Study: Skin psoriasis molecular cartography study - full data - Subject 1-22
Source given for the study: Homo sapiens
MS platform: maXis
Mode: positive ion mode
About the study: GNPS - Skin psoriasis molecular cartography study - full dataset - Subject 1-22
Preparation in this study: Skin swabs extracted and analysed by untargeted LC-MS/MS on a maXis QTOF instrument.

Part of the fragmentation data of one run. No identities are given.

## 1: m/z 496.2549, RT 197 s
# m/e	intensity (%)
361.0522	26
315.1603	100
311.1600	28
284.1580	44
281.1644	30
219.0705	25
199.0673	25
169.0532	28
167.1069	26
151.0753	33
149.0588	37
133.0609	31
120.9202	34
108.0480	25

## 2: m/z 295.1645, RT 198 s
# m/e	intensity (%)
279.1341	90
277.1543	73
251.1082	58
247.0546	58
237.1074	82
233.0929	84
217.1562	61
187.0614	66
154.0750	64
149.0954	100
135.0798	61
107.0492	64
99.0421	57
95.0492	57

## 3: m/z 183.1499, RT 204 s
# m/e	intensity (%)
183.1532	85
167.0221	41
165.1161	26
165.0906	37
160.0579	46
159.9676	91
157.1376	30
156.1403	100
153.0576	29
109.1003	26
108.0873	35
98.9875	41
97.0638	34
89.9392	25

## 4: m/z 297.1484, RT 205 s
# m/e	intensity (%)
295.1661	54
289.1520	43
280.2001	43
279.1375	56
278.1658	62
277.1531	100
267.9872	50
261.1280	52
237.0916	90
225.1258	46
223.0757	53
211.0758	89
199.0760	50
159.0271	45

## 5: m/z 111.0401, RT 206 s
# m/e	intensity (%)
108.9590	65
107.0192	41
99.0084	100
96.0079	33
88.0207	79
88.0076	90
87.0047	70

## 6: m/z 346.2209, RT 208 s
# m/e	intensity (%)
329.2021	87
312.2267	92
311.2155	79
293.2065	100
281.1726	69
275.1981	74
258.2523	66
258.1884	84
246.1304	62
209.1517	64
183.1032	57
153.0912	79
125.0915	62
105.0683	59

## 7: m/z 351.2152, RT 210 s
# m/e	intensity (%)
351.2130	100
349.2044	15
333.2027	11
317.1780	10
316.1795	12
271.9984	11
261.1677	10
219.1233	10
211.1575	13
174.0806	11
166.0779	10
161.0995	13
100.0477	12
78.9775	11

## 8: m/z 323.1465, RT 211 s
# m/e	intensity (%)
323.1464	88
309.9441	94
307.1919	82
305.1957	76
279.1296	94
212.8682	80
205.1050	82
203.1068	85
202.1644	100
195.1403	73
151.0938	85
139.0431	73
133.0702	73
111.0839	73

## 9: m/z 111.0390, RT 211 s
# m/e	intensity (%)
100.0895	21
100.0119	45
97.0481	100
95.9331	45
92.0726	33
88.0208	63
79.0200	99

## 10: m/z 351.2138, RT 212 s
# m/e	intensity (%)
351.2130	100
349.1583	18
335.2072	11
328.3707	12
293.1818	11
275.1285	12
261.0713	12
247.0326	11
235.0916	39
223.0456	12
203.8894	14
203.1299	11
191.0684	13
93.0672	11

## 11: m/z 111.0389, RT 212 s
# m/e	intensity (%)
99.0133	100
88.0189	92

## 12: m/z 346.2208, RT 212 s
# m/e	intensity (%)
311.1947	49
293.2126	100
291.1952	36
263.1343	45
231.1283	41
209.1516	36
189.1142	41
155.1045	61
153.0919	73
143.1217	36
130.1238	39
107.0521	42
101.0783	43
95.0860	50

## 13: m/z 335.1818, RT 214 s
# m/e	intensity (%)
335.1814	100
286.6862	54
273.0124	54
257.0748	55
209.1315	62
195.1125	63
191.0904	53
189.0869	61
181.0846	67
167.1144	50
167.0656	82
147.1201	61
144.1000	64
91.0568	55

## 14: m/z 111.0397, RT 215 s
# m/e	intensity (%)
109.0172	79
99.0145	79
87.0047	92
86.9997	100

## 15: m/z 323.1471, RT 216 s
# m/e	intensity (%)
323.1479	100
305.1764	47
263.1378	40
245.1866	46
245.0925	42
201.1314	40
183.0979	40
179.0121	42
141.0925	41
127.1096	39
125.0605	38
123.0919	45
107.0872	51
99.0422	40

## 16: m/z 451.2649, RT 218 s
# m/e	intensity (%)
451.2654	100
449.2576	63
433.2650	31
357.1458	27
344.9886	34
281.1363	27
267.1258	36
236.1664	25
191.0632	26
170.0986	27
157.1078	37
147.1155	27
139.0761	31
137.0602	27

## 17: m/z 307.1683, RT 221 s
# m/e	intensity (%)
286.0757	69
282.0765	55
277.1402	43
271.1499	73
271.0613	50
267.0993	44
266.1969	39
245.0493	100
217.0798	47
174.0883	45
163.0862	40
149.0675	42
107.0439	74
99.0420	44

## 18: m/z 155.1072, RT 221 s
# m/e	intensity (%)
155.1080	100
137.0966	30
119.0865	17
113.0590	12
109.1013	37
101.0589	8
99.0802	7
99.0447	9
96.0869	8
95.0861	36
93.0708	12
91.0549	13
85.0276	17
81.0689	9

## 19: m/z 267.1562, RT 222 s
# m/e	intensity (%)
251.1692	100
248.1337	40
233.1572	50
223.1021	39
205.1148	52
189.1115	40
189.0568	47
167.1068	39
163.1117	51
151.0499	41
145.1088	44
140.8775	40
134.1018	45
95.0472	48

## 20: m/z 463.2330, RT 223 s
# m/e	intensity (%)
463.2270	63
429.2107	33
409.2036	61
373.1874	35
350.1845	50
349.1817	35
307.1664	90
283.1716	88
281.1539	37
189.1305	45
173.0571	49
151.1136	33
119.0823	35
107.0489	100

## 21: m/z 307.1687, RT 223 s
# m/e	intensity (%)
291.2285	46
273.1869	40
258.0132	54
247.2142	40
238.0764	40
225.1529	40
214.1349	46
197.1368	48
173.0934	62
165.0528	42
143.1068	43
131.0500	73
114.0601	39
107.0501	100

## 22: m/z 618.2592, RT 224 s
# m/e	intensity (%)
618.2585	100
609.2722	31
565.3379	29
561.2095	36
388.2406	30
373.1989	30
285.1605	31
279.1674	35
234.0812	29
166.1011	33
165.0855	28
127.0761	35
114.1047	29
109.0609	28

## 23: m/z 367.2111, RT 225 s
# m/e	intensity (%)
367.2063	65
365.1911	100
347.2151	39
323.1828	41
313.1833	39
307.1523	62
290.1810	40
249.1099	51
225.1129	41
207.1386	46
189.1336	46
183.1011	47
170.0079	45
147.0986	48

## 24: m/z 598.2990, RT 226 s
# m/e	intensity (%)
598.2985	63
595.3462	22
512.2829	12
425.1832	12
401.2147	15
360.1805	13
350.3412	15
204.1681	13
193.1242	14
189.0981	16
185.0757	19
184.0751	100
146.0950	13
129.0874	13

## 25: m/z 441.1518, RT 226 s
# m/e	intensity (%)
441.1514	100
372.2012	40
273.1902	43
239.0867	39
226.0757	42
223.1381	36
207.0957	39
195.1017	37
187.0779	48
165.0524	38
159.1151	39
145.1234	42
141.0902	35
84.0037	37

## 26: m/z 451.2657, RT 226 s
# m/e	intensity (%)
451.2657	100
449.2546	39
449.2106	17
414.2604	17
377.2539	20
336.6579	17
309.1996	18
280.1273	18
269.1115	17
252.0986	18
229.1429	17
217.0832	17
207.1014	25
133.1002	17

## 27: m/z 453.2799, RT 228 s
# m/e	intensity (%)
453.2848	100
451.3493	18
451.2681	46
315.1142	17
291.1130	17
273.1738	16
267.0934	17
249.1152	16
245.1556	18
227.1260	17
200.1291	17
136.0775	19
126.0987	16
107.0893	19

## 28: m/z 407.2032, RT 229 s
# m/e	intensity (%)
405.1844	82
387.1173	61
373.1898	69
362.1033	53
355.2175	52
344.0957	53
340.3850	54
293.1414	79
251.1210	81
243.1707	53
229.0445	57
227.1303	100
185.0834	89
164.0400	52

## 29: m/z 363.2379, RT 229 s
# m/e	intensity (%)
345.2291	74
327.2155	79
311.2233	73
217.1393	100
208.1240	68
191.0797	77
189.1254	71
179.1053	77
168.0824	68
153.0885	74
143.1082	77
125.0960	68
119.0845	72
111.0777	67

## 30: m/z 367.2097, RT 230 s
# m/e	intensity (%)
367.2078	66
365.1942	100
329.1678	53
268.1632	52
267.1572	43
248.1622	43
233.1878	52
209.1634	49
209.0456	47
171.1165	48
165.0933	43
147.1179	50
117.0905	44
101.0610	52

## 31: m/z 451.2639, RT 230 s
# m/e	intensity (%)
451.2647	100
449.2479	55
449.2223	45
408.2213	19
326.1343	20
287.1467	24
245.1415	39
234.0811	20
228.1427	21
194.1227	19
185.0657	19
183.1021	19
123.0412	21
111.0463	18

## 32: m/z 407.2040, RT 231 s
# m/e	intensity (%)
407.2072	100
405.2308	27
391.2586	31
373.2143	28
334.1275	33
283.1096	27
264.1611	32
245.1867	28
171.1061	29
167.0684	26
163.1144	37
161.0618	34
129.0535	26
124.0488	31

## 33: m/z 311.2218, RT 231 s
# m/e	intensity (%)
311.2251	100
293.2141	81
293.1383	51
275.1996	69
266.1941	47
253.1443	75
219.1353	48
214.1262	48
211.1708	80
193.1594	68
151.0769	71
133.1024	66
127.0718	75
99.0800	45

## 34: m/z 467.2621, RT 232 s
# m/e	intensity (%)
467.2578	97
465.2700	67
449.2543	61
432.2361	68
431.2301	86
413.2165	58
245.1367	100
221.0974	49
216.9689	48
215.1251	46
202.1760	54
177.0361	49
167.1095	66
148.0864	50

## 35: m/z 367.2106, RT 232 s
# m/e	intensity (%)
367.2065	100
365.2164	41
365.1321	67
349.2056	39
335.0730	34
334.1348	36
293.2129	54
275.2047	33
274.1175	33
268.1600	40
225.0813	32
195.0996	52
165.0962	33
123.0787	50

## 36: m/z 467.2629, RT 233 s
# m/e	intensity (%)
467.2699	77
465.2888	41
465.2470	100
465.2121	58
449.2376	43
431.2285	59
333.0563	38
293.2094	39
287.1545	43
261.1332	75
245.1364	46
227.1256	63
225.0767	41
168.0779	40

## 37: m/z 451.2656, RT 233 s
# m/e	intensity (%)
451.2647	100
449.2462	62
431.2219	37
395.2085	25
387.2110	24
377.1881	26
335.1754	46
244.1251	27
235.1011	25
227.1280	35
213.1208	26
207.1499	25
163.1144	26
134.1042	27

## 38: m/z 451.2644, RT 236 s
# m/e	intensity (%)
451.2654	100
449.2507	52
413.2100	35
393.2225	29
353.1927	25
295.1538	37
270.1490	30
245.1426	29
242.1235	24
240.0924	25
232.0898	26
215.1626	24
159.0796	24
131.0824	24

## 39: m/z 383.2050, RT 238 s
# m/e	intensity (%)
381.2292	89
381.1437	68
371.1198	89
356.1129	72
348.2339	57
209.0711	82
187.1482	68
185.1087	63
167.0681	61
153.0501	100
127.1117	63
107.0850	59
100.0516	75
99.0485	60

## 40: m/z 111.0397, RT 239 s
# m/e	intensity (%)
99.0164	86
91.0284	100

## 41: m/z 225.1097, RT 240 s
# m/e	intensity (%)
225.1120	100
213.0946	24
209.1260	29
208.1411	21
207.1242	26
201.0355	24
193.0925	30
189.1280	26
185.1008	30
164.0780	22
163.1499	27
151.0329	25
141.9556	23
127.1119	26

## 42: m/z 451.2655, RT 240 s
# m/e	intensity (%)
451.2680	100
449.2514	94
449.2068	69
431.2299	37
400.2394	36
245.1374	57
245.0621	39
240.0927	30
231.1218	42
213.1137	37
183.1101	33
173.1279	32
149.0580	30
111.0819	30

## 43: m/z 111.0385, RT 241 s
# m/e	intensity (%)
108.0149	33
97.0325	46
87.0073	100
77.9984	41

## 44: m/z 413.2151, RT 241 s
# m/e	intensity (%)
413.2141	100
411.2334	14
381.2284	22
379.2395	21
377.2309	15
221.1497	14
212.1554	16
195.1016	23
191.1153	15
183.1014	15
143.1043	15
127.0760	15
121.0676	17
107.0893	15

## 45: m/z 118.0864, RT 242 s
# m/e	intensity (%)
118.0863	100
100.0279	16

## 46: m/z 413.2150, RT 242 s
# m/e	intensity (%)
413.2146	100
411.2094	16
377.2419	22
376.2505	13
360.2179	20
316.2337	12
315.0505	13
258.1951	16
189.1135	13
181.1115	17
173.1241	14
165.0880	18
143.1091	22
131.0508	13

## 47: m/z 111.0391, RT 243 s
# m/e	intensity (%)
99.0105	100
94.0286	54
88.0190	33

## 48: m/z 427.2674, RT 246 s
# m/e	intensity (%)
427.2621	100
395.2395	47
395.2039	40
324.1514	37
255.1563	42
244.1290	39
216.0617	35
209.1544	36
193.0906	45
177.1364	34
143.1042	33
127.1103	35
109.0649	35
105.0764	34

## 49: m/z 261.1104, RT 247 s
# m/e	intensity (%)
261.1132	100
250.7174	3
227.1525	14
225.1584	18
191.1507	12
184.1470	13
175.0707	18
161.1322	3

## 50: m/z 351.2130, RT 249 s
# m/e	intensity (%)
351.2145	100
349.2050	53
337.1643	77
334.1913	53
317.2485	54
293.0931	61
257.1830	53
247.0918	53
213.0246	58
207.0981	59
199.1511	59
119.0842	55
114.0949	79
93.0690	89

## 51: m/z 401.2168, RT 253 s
# m/e	intensity (%)
385.2182	76
383.2036	69
357.1004	70
265.1407	72
259.0741	72
231.1067	72
227.1230	71
221.1171	70
213.1158	100
199.1429	71
184.1310	86
163.1168	79
125.0969	77
125.0248	70

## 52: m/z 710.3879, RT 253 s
# m/e	intensity (%)
707.3331	10
684.2715	9
602.3675	10
341.1148	10
324.2233	9
323.2611	9
279.1924	37
278.1910	100
237.0527	9
233.1373	9
209.1201	9
207.0639	11
203.0785	9
178.0849	10

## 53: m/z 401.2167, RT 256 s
# m/e	intensity (%)
401.2130	100
383.2001	58
351.2495	55
271.1011	63
225.1171	53
209.1145	57
205.0694	58
193.1130	56
187.1049	57
177.1287	54
155.1008	59
141.0854	94
139.0362	53
99.0422	55

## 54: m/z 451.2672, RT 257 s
# m/e	intensity (%)
451.2701	100
449.2486	28
429.1932	17
335.1775	17
307.0603	20
293.1346	16
282.1772	19
239.0927	16
227.0181	18
223.0905	23
191.1154	19
147.0817	27
141.0594	16
125.0894	16

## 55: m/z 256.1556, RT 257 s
# m/e	intensity (%)
240.1729	61
240.1205	44
239.1204	47
238.1561	100
232.0235	44
192.1363	42
181.1597	40
163.1474	64
163.0730	39
138.0978	46
134.0882	43
117.0905	53
115.0153	53
82.0708	56

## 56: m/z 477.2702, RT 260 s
# m/e	intensity (%)
475.2686	63
475.2161	53
459.2581	100
443.2571	88
441.2669	73
398.2772	51
347.0482	53
245.1372	55
239.1265	84
199.1375	51
192.1115	53
165.0918	47
158.0910	54
95.0861	89

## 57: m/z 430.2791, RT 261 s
# m/e	intensity (%)
430.2801	66
428.2668	70
395.2434	37
377.2265	51
332.0592	36
259.1730	49
258.1672	100
221.0403	39
211.1765	46
184.1295	38
179.0732	36
155.1032	50
151.1134	37
135.0820	36

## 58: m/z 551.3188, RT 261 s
# m/e	intensity (%)
549.3042	100
505.3453	45
482.7279	54
449.1595	44
433.2125	46
431.6593	54
413.1480	46
361.1730	45
357.0855	49
335.1811	77
265.1376	48
229.1586	50
155.1131	52
104.1088	63

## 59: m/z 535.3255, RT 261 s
# m/e	intensity (%)
535.3226	100
500.2975	21
479.2595	21
414.2437	21
257.1037	18
245.1398	20
215.0724	21
193.1295	19
184.0771	19
179.0706	19
163.0737	20
157.0653	20
143.1091	18
109.1003	17

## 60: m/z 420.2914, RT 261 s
# m/e	intensity (%)
385.2170	100
376.7054	61
284.7408	53
259.0518	54
245.1343	89
217.1458	59
201.0806	57
189.1198	62
186.0269	59
181.0606	54
177.0545	48
173.1168	49
135.1098	48
125.1030	51

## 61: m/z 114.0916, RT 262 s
# m/e	intensity (%)
114.0913	100
90.6873	23

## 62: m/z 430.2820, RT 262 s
# m/e	intensity (%)
430.2831	75
428.2887	59
395.2422	100
352.2336	54
333.1982	57
287.2118	55
258.1705	84
227.1209	66
197.1283	54
187.0750	71
165.1263	78
165.0956	65
149.0604	74
125.0960	88

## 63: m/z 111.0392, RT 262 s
# m/e	intensity (%)
100.0338	100
97.0305	99
96.0071	54
88.0227	71

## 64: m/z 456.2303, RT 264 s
# m/e	intensity (%)
456.2275	100
419.2502	14
404.1984	7
383.1610	7
268.1263	15
267.1200	37
248.1495	7
245.1400	14
239.1304	8
231.1401	7
227.9715	8
211.0920	12
181.0633	7
123.1194	7

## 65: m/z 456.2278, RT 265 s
# m/e	intensity (%)
456.2266	100
369.2648	15
268.1304	14
267.1216	39
247.1451	23
239.1258	55
231.1671	18
211.0948	56
183.1046	15
157.0926	15
143.0947	18
137.0600	15
125.0937	13
105.9873	14

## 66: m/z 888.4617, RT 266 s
# m/e	intensity (%)
543.3213	18
483.2520	16
456.2223	50
455.2246	100
443.1840	16
426.2695	24
293.1036	17
245.1442	25
241.0916	16
237.1078	19
209.1287	16
209.0827	16
181.0498	29
143.1019	16

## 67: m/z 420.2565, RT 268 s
# m/e	intensity (%)
405.2020	52
401.2329	56
387.2107	64
379.0665	53
358.2434	57
296.1611	50
245.1426	50
227.1249	100
187.0749	66
169.0940	64
155.1048	55
154.0996	55
139.1111	53
98.1085	67

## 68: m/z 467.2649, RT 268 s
# m/e	intensity (%)
465.2746	74
465.2449	100
451.2311	47
435.2994	58
433.2218	48
301.0942	45
282.1135	64
255.1788	42
239.1263	53
232.1384	43
195.1765	44
135.1144	56
125.0963	42
105.0358	56

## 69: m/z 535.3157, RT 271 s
# m/e	intensity (%)
535.3209	100
533.3076	50
532.3002	35
509.6893	36
503.2604	43
502.3199	33
501.3001	34
441.1025	35
379.2601	30
341.1295	34
327.1580	37
173.0984	36
147.1009	34
117.9892	33

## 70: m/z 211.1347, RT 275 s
# m/e	intensity (%)
211.1350	100
195.1431	60
193.1216	70
175.1472	38
175.0972	57
153.0910	39
152.9100	39
151.0768	52
149.0597	98
147.0768	40
131.0803	50
97.0990	45
95.0511	48
81.0331	45

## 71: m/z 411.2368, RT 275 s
# m/e	intensity (%)
411.2323	100
405.2380	44
381.1905	50
370.2894	48
341.2323	49
242.7799	47
233.1633	44
191.1400	60
175.1682	45
172.1320	46
164.0601	53
109.1023	47
108.0914	46
91.0568	50

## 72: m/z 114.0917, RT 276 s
# m/e	intensity (%)
114.0915	100
110.5878	10

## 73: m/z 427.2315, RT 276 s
# m/e	intensity (%)
427.2326	100
399.2256	40
393.2509	35
389.2239	38
292.1616	38
225.1467	62
219.1409	44
205.0464	68
167.1042	39
165.0572	39
151.1109	41
137.1019	51
137.0554	35
111.0839	37

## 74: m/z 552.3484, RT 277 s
# m/e	intensity (%)
552.3478	100
550.3027	41
549.3107	48
504.2597	35
394.2326	49
383.1569	37
360.2214	42
335.1803	39
267.0897	36
262.2193	39
184.0716	36
160.0641	36
153.0945	36
138.0533	34

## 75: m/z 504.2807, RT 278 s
# m/e	intensity (%)
469.2451	79
408.1725	66
299.1494	100
277.2231	56
247.0826	56
246.1348	64
245.1373	78
243.1455	68
241.1625	56
232.1080	59
227.1265	95
199.1260	64
185.1307	68
167.1478	57

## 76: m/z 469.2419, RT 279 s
# m/e	intensity (%)
469.2382	100
467.3057	32
467.2349	24
451.2432	29
433.2757	25
389.2083	24
298.0629	19
281.1299	34
273.1571	21
259.1509	33
238.1375	22
114.1216	23
109.1065	20
97.0599	21

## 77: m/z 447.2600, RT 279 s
# m/e	intensity (%)
429.2457	74
413.2574	46
411.2346	57
297.1404	32
259.1536	38
245.1366	100
243.1208	42
242.1475	38
241.1461	81
227.1225	66
217.1422	33
193.1074	35
121.1086	30
108.0914	32

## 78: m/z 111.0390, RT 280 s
# m/e	intensity (%)
105.0113	78
99.0145	59
98.8938	25
97.0305	89
90.0523	100
88.0078	82
87.0221	36
87.0017	96
77.9984	23

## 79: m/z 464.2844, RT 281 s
# m/e	intensity (%)
407.2095	38
365.1964	47
297.1323	100
287.1612	40
251.1365	49
249.1102	42
245.1366	90
234.9974	42
217.1449	45
183.0993	56
171.0982	41
133.1015	48
133.0647	94
85.0656	38

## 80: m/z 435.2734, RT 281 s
# m/e	intensity (%)
435.2696	100
433.2570	18
433.2277	16
415.1182	15
399.2390	28
384.1851	18
283.1262	15
274.1635	15
265.0438	17
245.1353	35
229.1412	16
201.1595	15
184.0771	17
173.1220	17

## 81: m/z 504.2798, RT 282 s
# m/e	intensity (%)
470.2420	64
469.2450	100
351.2155	49
315.2655	50
313.2215	66
245.1379	54
243.1083	53
227.1233	73
226.1680	49
179.1086	49
177.0624	52
127.0759	51
123.0410	55
109.1002	63

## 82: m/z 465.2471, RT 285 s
# m/e	intensity (%)
465.2454	100
463.3005	23
463.2620	21
413.1843	16
371.2043	15
360.2555	15
331.2203	16
249.1086	17
237.0803	32
227.1388	16
171.1034	17
151.1476	15
149.0992	15
149.0599	26

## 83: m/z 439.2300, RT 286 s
# m/e	intensity (%)
439.2294	100
437.2556	53
419.2433	26
396.1533	25
333.2048	25
277.2132	26
235.1405	23
177.0968	26
153.0900	24
151.1501	26
135.0473	28
131.0962	27
127.0782	26
111.0462	28

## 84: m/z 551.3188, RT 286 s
# m/e	intensity (%)
551.3144	84
549.2869	100
540.6695	46
515.3254	41
485.2162	43
291.1533	40
253.1440	55
253.0871	39
242.0804	40
221.1230	50
213.0800	41
193.1202	57
167.1325	40
85.0674	52

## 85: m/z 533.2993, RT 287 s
# m/e	intensity (%)
531.2983	70
531.2831	68
509.2540	49
489.2532	49
373.2126	75
369.2287	94
347.1620	48
247.1701	53
231.1116	54
179.1104	47
167.1119	49
165.0981	59
111.0797	69
101.0604	100

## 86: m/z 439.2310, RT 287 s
# m/e	intensity (%)
439.2314	100
437.2534	60
420.2126	45
405.3140	50
305.1714	45
245.1023	44
215.1249	58
209.1201	50
197.1030	67
173.0958	46
165.0904	50
147.1105	45
141.0923	46
107.0892	57

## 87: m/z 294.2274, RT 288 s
# m/e	intensity (%)
278.2104	51
277.2081	47
275.2111	43
259.1669	53
247.1483	68
247.0920	43
209.1143	58
175.1103	58
171.1371	48
137.1322	44
127.1140	48
117.0925	66
117.0732	44
107.0871	100

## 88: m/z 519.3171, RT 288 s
# m/e	intensity (%)
507.5283	78
498.4886	77
421.2647	100
339.2119	74
323.1002	74
321.1842	77
293.1751	95
283.1896	87
242.8449	87
217.1426	79
207.1212	82
183.1369	78
166.0881	77
83.0842	78

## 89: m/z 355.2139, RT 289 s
# m/e	intensity (%)
335.1090	24
320.2133	25
303.1931	25
241.1472	23
201.0805	25
178.0929	24
168.1112	31
167.1064	100
150.1034	25
143.0829	27
137.1043	32
125.1008	29
107.0854	24
102.1083	26

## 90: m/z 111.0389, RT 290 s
# m/e	intensity (%)
99.0136	100
96.0070	61
93.0691	45
91.0283	68
88.0263	60
78.0000	70

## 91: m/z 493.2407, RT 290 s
# m/e	intensity (%)
493.2392	100
491.2709	29
477.2572	18
411.1942	17
408.1684	20
383.2462	17
369.1004	17
327.1829	22
250.1135	19
246.1397	18
203.1421	30
185.0492	20
155.1080	36
101.0124	17
